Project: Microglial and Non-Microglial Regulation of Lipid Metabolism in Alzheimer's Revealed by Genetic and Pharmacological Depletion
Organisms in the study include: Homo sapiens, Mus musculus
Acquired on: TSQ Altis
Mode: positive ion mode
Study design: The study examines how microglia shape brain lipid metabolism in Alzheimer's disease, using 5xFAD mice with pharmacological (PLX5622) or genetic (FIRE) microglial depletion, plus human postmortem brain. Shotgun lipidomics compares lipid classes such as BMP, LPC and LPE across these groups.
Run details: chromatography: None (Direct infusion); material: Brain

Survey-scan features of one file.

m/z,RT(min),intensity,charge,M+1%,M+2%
744.7,5.87,3.3e5,-,-,-
880.3,5.89,3.7e5,1,86,-
979.4,5.89,3.6e5,-,-,-
647.1,5.89,3.5e5,-,-,-
988.7,5.89,3.4e5,-,-,-
971.0,5.89,2.9e5,-,-,-
978.8,5.90,3.5e5,-,-,-
623.6,5.90,3.2e5,-,-,-
986.2,5.90,3.2e5,-,-,-
914.9,5.90,2.6e5,-,-,-
912.1,5.91,3.5e5,-,-,-
719.0,5.91,3.2e5,-,-,-
956.4,5.91,3.2e5,-,-,-
938.3,5.91,3.1e5,-,-,-
902.6,5.91,3.0e5,-,-,-
929.0,5.91,2.8e5,-,-,-
843.9,5.91,2.1e5,-,-,-
663.4,5.93,3.7e5,-,-,-
791.3,5.93,3.6e5,-,-,-
957.5,5.93,3.6e5,-,-,-
649.7,5.93,3.2e5,-,-,-
631.9,5.93,3.1e5,-,-,-
653.9,5.93,3.1e5,-,-,-
870.1,5.93,2.9e5,-,-,-
703.9,5.93,2.4e5,-,-,-
952.5,5.94,3.8e5,-,-,-
842.2,5.94,3.7e5,-,-,-
705.6,5.94,3.6e5,-,-,-
883.9,5.94,3.6e5,-,-,-
710.1,5.94,3.3e5,-,-,-
761.9,5.94,3.1e5,-,-,-
676.1,5.94,3.0e5,-,-,-
661.4,5.95,3.6e5,-,-,-
845.7,5.95,3.3e5,-,-,-
672.7,5.95,3.2e5,-,-,-
664.3,5.95,3.1e5,-,-,-
916.5,5.97,3.8e5,-,-,-
707.0,5.97,3.6e5,-,-,-
960.5,5.97,3.5e5,-,-,-
696.9,5.97,3.2e5,-,-,-
979.7,5.97,3.0e5,-,-,-
932.7,5.97,2.9e5,-,-,-
950.0,5.97,1.8e5,-,-,-
824.0,5.98,3.6e5,-,-,-
633.0,5.98,3.5e5,-,-,-
714.8,5.98,3.4e5,-,-,-
777.0,5.98,3.3e5,-,-,-
970.6,5.98,3.2e5,-,-,-
882.1,5.98,3.1e5,-,-,-
677.5,5.98,3.1e5,-,-,-
689.4,5.98,3.0e5,-,-,-
655.7,5.98,2.9e5,-,-,-
713.7,5.98,2.9e5,-,-,-
797.0,5.98,2.8e5,-,-,-
802.8,5.98,2.7e5,-,-,-
676.8,5.99,3.7e5,-,-,-
775.7,5.99,3.7e5,-,-,-
690.6,5.99,3.5e5,-,-,-
711.9,5.99,3.1e5,-,-,-
709.6,5.99,3.0e5,-,-,-
621.5,5.99,2.8e5,-,-,-
890.0,6.01,3.7e5,-,-,-
941.7,6.01,3.5e5,-,-,-
899.0,6.01,3.5e5,-,-,-
867.0,6.01,3.2e5,-,-,-
629.6,6.01,3.2e5,-,-,-
733.7,6.01,3.0e5,-,-,-
966.2,6.01,2.5e5,-,-,-
959.4,6.02,3.6e5,1,87,-
623.7,6.02,3.3e5,-,-,-
650.2,6.02,3.2e5,-,-,-
627.8,6.02,3.1e5,-,-,-
902.8,6.02,3.0e5,-,-,-
996.6,6.02,3.0e5,-,-,-
718.5,6.02,3.0e5,-,-,-
877.8,6.03,3.6e5,-,-,-
985.7,6.03,3.2e5,-,-,-
662.0,6.03,2.8e5,-,-,-
901.8,6.03,2.7e5,-,-,-
906.9,6.03,2.4e5,-,-,-
859.3,6.05,3.8e5,-,-,-
639.3,6.05,3.6e5,-,-,-
926.7,6.05,3.4e5,-,-,-
626.2,6.05,3.4e5,-,-,-
670.8,6.05,3.2e5,-,-,-
704.8,6.05,3.1e5,-,-,-
666.3,6.05,2.1e5,-,-,-
985.2,6.06,3.8e5,-,-,-
865.9,6.06,3.6e5,-,-,-
908.0,6.06,3.6e5,-,-,-
661.1,6.06,3.4e5,-,-,-
915.5,6.06,3.3e5,-,-,-
844.9,6.06,3.0e5,-,-,-
622.7,6.06,3.0e5,-,-,-
732.2,6.06,3.0e5,-,-,-
910.2,6.07,3.7e5,-,-,-
948.3,6.07,3.7e5,-,-,-
978.2,6.07,3.6e5,-,-,-
989.6,6.07,3.3e5,-,-,-
674.7,6.07,3.2e5,-,-,-
957.2,6.07,3.2e5,-,-,-
845.9,6.07,3.1e5,-,-,-
893.0,6.07,3.0e5,-,-,-
800.0,6.07,3.0e5,-,-,-
727.7,6.07,2.9e5,-,-,-
994.3,6.09,3.6e5,-,-,-
980.6,6.09,3.6e5,-,-,-
621.0,6.09,3.2e5,-,-,-
785.8,6.09,3.0e5,-,-,-
711.6,6.09,2.7e5,-,-,-
606.8,6.09,2.7e5,-,-,-
725.8,6.09,2.4e5,-,-,-
609.8,6.09,2.1e5,-,-,-
902.3,6.10,3.8e5,-,-,-
971.4,6.10,3.6e5,-,-,-
650.6,6.10,3.4e5,-,-,-
970.3,6.10,3.4e5,-,-,-
860.3,6.10,3.3e5,-,-,-
633.8,6.10,3.2e5,-,-,-
727.2,6.10,3.0e5,-,-,-
889.1,6.11,3.6e5,-,-,-
704.6,6.11,3.6e5,-,-,-
710.4,6.11,3.6e5,-,-,-
884.8,6.11,3.2e5,-,-,-
627.5,6.11,3.0e5,-,-,-
690.5,6.11,2.5e5,-,-,-
717.4,6.13,3.8e5,-,-,-
698.3,6.13,3.7e5,-,-,-
696.3,6.13,3.6e5,-,-,-
898.2,6.13,3.4e5,-,-,-
921.2,6.14,3.6e5,-,-,-
689.2,6.14,3.4e5,-,-,-
626.8,6.14,3.4e5,-,-,-
625.7,6.14,3.2e5,-,-,-
644.9,6.14,3.1e5,-,-,-
984.3,6.14,2.9e5,-,-,-
926.0,6.14,2.9e5,-,-,-
867.9,6.14,2.8e5,-,-,-
871.4,6.15,3.7e5,-,-,-
919.1,6.15,3.4e5,-,-,-
802.1,6.15,3.4e5,-,-,-
607.9,6.15,3.3e5,-,-,-
924.8,6.15,2.9e5,-,-,-
966.4,6.17,3.7e5,-,-,-
937.0,6.17,3.6e5,-,-,-
968.5,6.17,3.5e5,-,-,-
684.0,6.17,3.4e5,-,-,-
707.0,6.17,3.4e5,-,-,-
870.9,6.17,3.3e5,-,-,-
668.0,6.17,3.2e5,-,-,-
771.7,6.17,3.1e5,-,-,-
753.8,6.17,3.0e5,-,-,-
746.4,6.18,3.7e5,-,-,-
881.6,6.18,3.6e5,-,-,-
997.7,6.18,3.3e5,1,95,-
857.8,6.18,3.1e5,-,-,-
971.7,6.18,3.0e5,-,-,-
951.1,6.19,3.6e5,-,-,-
776.8,6.19,3.2e5,-,-,-
967.1,6.19,3.2e5,-,-,-
878.9,6.19,3.0e5,-,-,-
893.9,6.19,2.5e5,-,-,-
679.1,6.21,3.8e5,-,-,-
937.9,6.21,3.5e5,-,-,-
963.6,6.21,3.2e5,-,-,-
959.8,6.21,2.3e5,-,-,-
672.9,6.22,3.7e5,-,-,-
725.7,6.22,3.6e5,-,-,-
763.0,6.22,3.6e5,-,-,-
758.1,6.22,3.5e5,-,-,-
720.8,6.22,3.3e5,-,-,-
858.8,6.22,3.3e5,-,-,-
602.6,6.22,2.8e5,-,-,-
979.9,6.22,2.3e5,-,-,-
932.0,6.23,3.1e5,-,-,-
877.2,6.23,2.9e5,-,-,-
635.5,6.23,2.7e5,-,-,-
622.1,6.23,2.7e5,-,-,-
887.2,6.23,2.7e5,-,-,-
829.9,6.23,2.2e5,-,-,-
913.0,6.25,3.5e5,-,-,-
634.1,6.25,3.3e5,-,-,-
642.3,6.25,3.3e5,-,-,-
961.9,6.25,3.2e5,-,-,-
648.2,6.25,3.0e5,-,-,-
799.2,6.26,3.6e5,-,-,-
963.2,6.26,3.3e5,-,-,-
730.1,6.26,3.2e5,-,-,-
953.9,6.26,3.1e5,-,-,-
689.8,6.26,3.0e5,-,-,-
706.1,6.26,3.0e5,-,-,-
687.6,6.26,2.9e5,-,-,-
977.9,6.26,2.7e5,-,-,-
873.0,6.26,2.6e5,-,-,-
748.7,6.27,3.5e5,-,-,-
948.7,6.27,3.3e5,-,-,-
844.4,6.29,3.3e5,-,-,-
811.1,6.29,3.2e5,-,-,-
705.2,6.29,3.1e5,-,-,-
988.9,6.29,2.8e5,-,-,-
688.5,6.30,2.8e5,-,-,-
711.7,6.31,3.6e5,-,-,-
845.7,6.31,3.5e5,-,-,-
873.5,6.31,3.3e5,-,-,-
752.2,6.31,3.3e5,-,-,-
940.8,6.31,3.1e5,-,-,-
661.3,6.31,3.0e5,-,-,-
864.0,6.31,2.5e5,-,-,-
677.5,6.31,2.5e5,-,-,-
655.9,6.33,3.3e5,-,-,-
646.2,6.33,3.2e5,-,-,-
619.9,6.33,3.2e5,-,-,-
829.0,6.33,2.8e5,-,-,-
632.6,6.34,3.6e5,-,-,-
887.5,6.34,3.5e5,-,-,-
856.8,6.34,3.4e5,-,-,-
606.9,6.34,3.4e5,-,-,-
959.9,6.35,3.7e5,-,-,-
998.5,6.35,3.6e5,-,-,-
630.0,6.35,3.2e5,-,-,-
865.8,6.35,3.2e5,-,-,-
689.0,6.35,3.2e5,-,-,-
757.7,6.35,3.0e5,-,-,-
915.8,6.35,2.9e5,-,-,-
986.4,6.35,2.7e5,-,-,-
842.9,6.35,2.7e5,-,-,-
623.7,6.35,2.6e5,-,-,-
900.8,6.37,3.8e5,-,-,-
686.8,6.37,3.4e5,-,-,-
962.1,6.37,3.0e5,-,-,-
969.0,6.37,2.8e5,-,-,-
708.9,6.37,2.7e5,-,-,-
954.8,6.37,1.9e5,-,-,-
936.0,6.38,3.7e5,-,-,-
658.0,6.38,3.6e5,-,-,-
859.0,6.38,3.4e5,-,-,-
699.1,6.38,3.4e5,-,-,-
970.8,6.38,3.3e5,-,-,-
775.8,6.38,3.3e5,-,-,-
928.1,6.38,3.3e5,1,89,-
919.7,6.38,3.1e5,-,-,-
705.5,6.38,2.8e5,-,-,-
971.2,6.39,3.8e5,-,-,-
801.1,6.39,3.6e5,-,-,-
967.6,6.39,3.5e5,-,-,-
958.0,6.39,2.6e5,-,-,-
610.4,6.39,2.6e5,-,-,-
670.5,6.41,3.5e5,-,-,-
851.3,6.41,3.4e5,-,-,-
955.7,6.41,2.9e5,-,-,-
891.1,6.42,3.6e5,-,-,-
623.1,6.42,3.2e5,-,-,-
633.6,6.42,3.2e5,-,-,-
999.4,6.42,3.0e5,-,-,-
608.3,6.42,2.6e5,-,-,-
979.1,6.42,2.5e5,-,-,-
602.6,6.43,3.8e5,-,-,-
977.4,6.43,3.6e5,-,-,-
927.0,6.43,3.5e5,-,-,-
666.1,6.43,3.4e5,-,-,-
691.0,6.43,3.3e5,-,-,-
985.3,6.43,3.2e5,-,-,-
604.3,6.43,3.1e5,-,-,-
688.0,6.43,3.0e5,-,-,-
619.5,6.43,2.9e5,-,-,-
868.1,6.45,3.7e5,-,-,-
644.9,6.45,3.5e5,-,-,-
969.5,6.45,3.3e5,-,-,-
983.5,6.45,3.2e5,-,-,-
606.0,6.45,2.9e5,-,-,-
945.2,6.45,2.5e5,-,-,-
915.4,6.46,3.5e5,-,-,-
625.0,6.46,3.4e5,-,-,-
961.3,6.46,3.4e5,-,-,-
906.0,6.46,3.2e5,-,-,-
650.3,6.46,3.0e5,-,-,-
690.6,6.46,2.9e5,-,-,-
729.3,6.47,3.5e5,-,-,-
957.3,6.47,3.5e5,-,-,-
714.2,6.47,3.5e5,-,-,-
609.6,6.47,3.5e5,-,-,-
725.0,6.47,3.3e5,-,-,-
748.2,6.47,3.3e5,-,-,-
747.3,6.47,3.2e5,-,-,-
662.3,6.47,3.1e5,-,-,-
927.8,6.47,3.0e5,-,-,-
979.9,6.47,2.9e5,-,-,-
730.2,6.49,3.6e5,-,-,-
698.9,6.49,3.6e5,-,-,-
634.5,6.49,3.4e5,-,-,-
914.3,6.49,3.3e5,-,-,-
993.0,6.49,3.3e5,-,-,-
995.8,6.49,3.1e5,-,-,-
775.9,6.49,2.9e5,-,-,-
990.3,6.50,3.7e5,1,81,-
828.1,6.50,3.6e5,-,-,-
952.8,6.50,3.6e5,-,-,-
704.6,6.50,3.6e5,-,-,-
772.5,6.50,3.6e5,-,-,-
922.2,6.50,3.5e5,-,-,-
773.3,6.50,3.5e5,-,-,-
862.1,6.50,3.3e5,-,-,-
975.7,6.50,3.0e5,-,-,-
640.4,6.50,2.9e5,-,-,-
718.6,6.51,3.7e5,-,-,-
701.9,6.51,3.5e5,-,-,-
968.6,6.51,3.4e5,-,-,-
884.7,6.51,3.4e5,-,-,-
971.7,6.51,3.3e5,-,-,-
829.7,6.51,3.2e5,-,-,-
649.0,6.51,3.1e5,-,-,-
917.8,6.51,2.8e5,-,-,-
886.4,6.53,3.5e5,-,-,-
880.8,6.53,3.4e5,-,-,-
784.0,6.53,3.1e5,-,-,-
732.0,6.53,3.0e5,-,-,-
656.2,6.53,2.9e5,-,-,-
714.0,6.53,2.7e5,-,-,-
613.7,6.54,3.8e5,-,-,-
926.4,6.54,3.5e5,-,-,-
931.0,6.54,2.8e5,-,-,-
665.8,6.54,2.5e5,-,-,-
858.1,6.55,3.7e5,-,-,-
647.6,6.55,3.4e5,-,-,-
720.7,6.55,3.3e5,-,-,-
623.7,6.55,3.2e5,-,-,-
635.5,6.55,3.2e5,-,-,-
671.7,6.55,3.1e5,-,-,-
999.0,6.55,2.9e5,-,-,-
711.9,6.55,2.9e5,-,-,-
925.9,6.55,2.9e5,-,-,-
838.2,6.55,2.7e5,-,-,-
605.9,6.55,2.6e5,-,-,-
777.9,6.57,3.6e5,-,-,-
642.4,6.57,3.6e5,-,-,-
954.8,6.57,3.0e5,-,-,-
873.8,6.57,2.6e5,-,-,-
842.2,6.58,3.7e5,-,-,-
850.9,6.58,3.5e5,-,-,-
713.2,6.58,3.3e5,-,-,-
825.9,6.58,3.2e5,-,-,-
639.9,6.58,2.9e5,-,-,-
875.0,6.59,3.3e5,-,-,-
800.2,6.59,3.2e5,-,-,-
876.8,6.59,3.0e5,-,-,-
857.1,6.59,2.9e5,-,-,-
650.9,6.61,3.8e5,-,-,-
732.8,6.61,3.5e5,-,-,-
994.3,6.61,3.4e5,-,-,-
964.0,6.61,3.1e5,-,-,-
721.4,6.61,2.9e5,-,-,-
718.9,6.61,2.8e5,-,-,-
918.5,6.62,3.8e5,-,-,-
656.6,6.62,3.2e5,-,-,-
670.9,6.62,3.0e5,-,-,-
951.6,6.62,3.0e5,-,-,-
749.2,6.63,3.6e5,-,-,-
655.2,6.63,3.4e5,-,-,-
911.9,6.63,3.2e5,-,-,-
712.7,6.63,2.9e5,-,-,-
688.8,6.63,2.8e5,-,-,-
687.6,6.63,2.5e5,-,-,-
934.1,6.66,3.7e5,-,-,-
861.1,6.66,3.6e5,-,-,-
966.3,6.66,3.6e5,-,-,-
961.9,6.66,3.5e5,-,-,-
921.9,6.66,3.3e5,-,-,-
625.4,6.66,3.3e5,-,-,-
706.4,6.66,3.1e5,-,-,-
988.8,6.66,3.0e5,-,-,-
703.7,6.66,3.0e5,-,-,-
987.0,6.66,3.0e5,-,-,-
901.5,6.66,2.8e5,-,-,-
948.6,6.67,3.8e5,-,-,-
859.6,6.67,3.6e5,-,-,-
972.3,6.67,3.6e5,-,-,-
705.6,6.67,3.5e5,-,-,-
707.9,6.67,3.4e5,-,-,-
621.3,6.67,3.3e5,-,-,-
622.8,6.67,3.0e5,-,-,-
660.4,6.67,2.3e5,-,-,-
946.2,6.69,3.8e5,-,-,-
956.7,6.69,3.4e5,-,-,-
844.2,6.69,3.3e5,-,-,-
618.0,6.69,3.3e5,-,-,-
698.5,6.69,3.2e5,-,-,-
944.3,6.69,2.9e5,-,-,-
887.6,6.69,2.9e5,-,-,-
601.7,6.69,2.9e5,-,-,-
866.0,6.69,2.8e5,-,-,-
967.7,6.70,3.7e5,-,-,-
860.8,6.70,3.5e5,-,-,-
929.3,6.70,3.5e5,-,-,-
744.9,6.70,3.2e5,-,-,-
845.1,6.70,2.9e5,-,-,-
978.0,6.71,3.5e5,-,-,-
912.5,6.71,3.3e5,-,-,-
634.1,6.71,3.2e5,-,-,-
644.6,6.71,2.9e5,-,-,-
619.4,6.73,3.8e5,-,-,-
